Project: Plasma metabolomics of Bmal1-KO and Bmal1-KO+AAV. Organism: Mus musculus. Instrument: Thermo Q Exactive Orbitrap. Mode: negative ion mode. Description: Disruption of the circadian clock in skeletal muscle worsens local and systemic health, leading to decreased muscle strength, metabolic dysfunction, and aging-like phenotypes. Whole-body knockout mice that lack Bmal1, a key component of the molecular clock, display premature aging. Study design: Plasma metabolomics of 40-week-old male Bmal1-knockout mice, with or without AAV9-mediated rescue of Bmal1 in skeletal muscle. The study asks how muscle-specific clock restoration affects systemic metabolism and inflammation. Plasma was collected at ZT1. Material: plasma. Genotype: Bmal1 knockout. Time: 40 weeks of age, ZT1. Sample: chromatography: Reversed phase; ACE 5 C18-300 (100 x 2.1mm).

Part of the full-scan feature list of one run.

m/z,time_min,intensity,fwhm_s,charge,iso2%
343.994,0.97,6.2e6,4,-,-
583.173,0.97,2.4e6,7,-,-
201.088,0.97,9.3e5,7,-,-
94.925,0.97,8.4e5,2,-,-
621.129,0.98,1.1e6,10,1,-
335.047,0.99,1.2e7,8,1,2
207.051,1.00,1.6e6,3,1,-
92.928,1.00,1.2e6,6,-,-
352.995,1.00,8.1e5,5,-,-
163.025,1.01,1.3e6,6,1,-
119.035,1.02,2.5e7,4,1,1
452.187,1.02,1.2e6,3,1,-
87.008,1.04,2.1e7,6,1,1
166.018,1.04,1.0e7,3,1,4
458.108,1.04,3.0e6,2,1,9
389.050,1.04,2.0e6,8,1,-
919.228,1.04,1.6e6,8,1,-
173.093,1.04,1.2e6,3,-,-
144.967,1.06,1.5e6,7,-,-
196.028,1.07,2.9e6,3,1,5
231.941,1.09,8.9e5,3,-,-
173.057,1.10,1.3e6,2,-,-
144.030,1.11,1.7e6,6,-,-
133.014,1.13,6.4e7,5,-,-
190.973,1.13,1.4e6,3,1,33
115.004,1.17,6.3e6,5,1,1
134.017,1.17,2.8e6,5,-,-
92.928,1.17,1.5e6,10,-,-
146.046,1.17,6.1e6,3,1,1
196.072,1.18,3.3e6,2,1,-
94.925,1.18,1.0e6,9,-,-
116.072,1.18,4.4e6,3,1,-
184.059,1.18,1.5e6,3,1,-
216.036,1.18,8.8e5,4,-,-
191.020,1.19,3.6e6,2,1,1
91.003,1.19,3.1e6,27,-,-
169.007,1.19,1.2e6,3,1,5
125.018,1.19,6.1e6,3,-,-
264.058,1.19,2.1e6,3,1,36
286.040,1.19,8.9e5,3,1,38
228.081,1.20,5.2e6,3,1,4
152.986,1.20,2.0e6,3,-,-
293.049,1.20,1.3e6,2,1,3
112.985,1.20,6.0e7,3,1,-
163.061,1.21,1.3e6,3,1,-
119.035,1.22,9.8e6,3,1,1
176.993,1.22,8.8e5,3,1,34
103.003,1.22,1.5e6,3,1,1
102.956,1.23,1.8e6,10,-,-
155.010,1.25,6.8e6,3,-,-
111.020,1.25,3.2e6,3,1,-
146.983,1.26,4.8e6,2,1,34
116.035,1.28,1.0e7,4,-,-
269.087,1.28,5.6e6,5,-,-
202.041,1.28,1.9e6,6,-,-
146.082,1.28,2.6e6,4,1,-
228.048,1.28,1.5e6,4,1,-
313.051,1.28,8.5e5,6,-,-
74.024,1.28,8.2e5,4,-,-
175.024,1.29,1.2e7,5,1,2
187.042,1.29,9.0e6,5,-,-
87.008,1.29,5.1e6,5,1,-
89.024,1.29,7.8e8,5,1,-
201.038,1.29,2.8e7,6,-,-
217.012,1.29,1.6e6,6,-,-
125.001,1.29,1.0e6,5,-,-
186.045,1.30,2.3e6,5,-,-
91.028,1.30,5.0e6,5,-,-
96.960,1.30,1.4e6,45,-,-
269.025,1.31,8.8e5,11,1,-
131.046,1.34,2.6e6,3,1,-
88.936,1.34,9.0e5,5,-,-
89.111,1.34,9.0e5,2,-,-
88.040,1.34,8.7e5,2,-,-
224.023,1.34,1.3e6,3,1,-
217.083,1.35,1.0e6,2,1,-
116.071,1.36,2.1e6,3,1,-
278.124,1.36,5.4e6,2,1,2
188.093,1.36,1.9e6,2,1,-
257.028,1.36,2.1e6,8,1,-
145.014,1.37,2.3e7,7,1,-
101.024,1.37,5.1e6,7,-,-
166.996,1.37,9.3e5,8,-,-
254.981,1.40,1.6e7,4,1,4
187.109,1.41,1.6e6,3,1,-
187.072,1.43,4.5e6,3,1,1
157.012,1.45,4.0e6,20,-,-
215.033,1.49,3.3e6,3,-,-
217.029,1.49,1.1e6,3,1,1
278.124,1.50,1.2e6,3,1,2
111.020,1.50,1.0e7,3,1,-
260.057,1.50,2.8e6,4,1,4
328.107,1.50,1.7e6,3,1,4
206.002,1.50,9.1e5,4,-,-
148.044,1.50,4.2e7,3,1,5
319.076,1.50,1.0e6,3,1,8
91.003,1.51,2.6e6,11,-,-
281.054,1.51,6.8e6,3,1,30
216.031,1.51,4.4e6,4,-,-
394.128,1.51,3.6e6,3,1,5
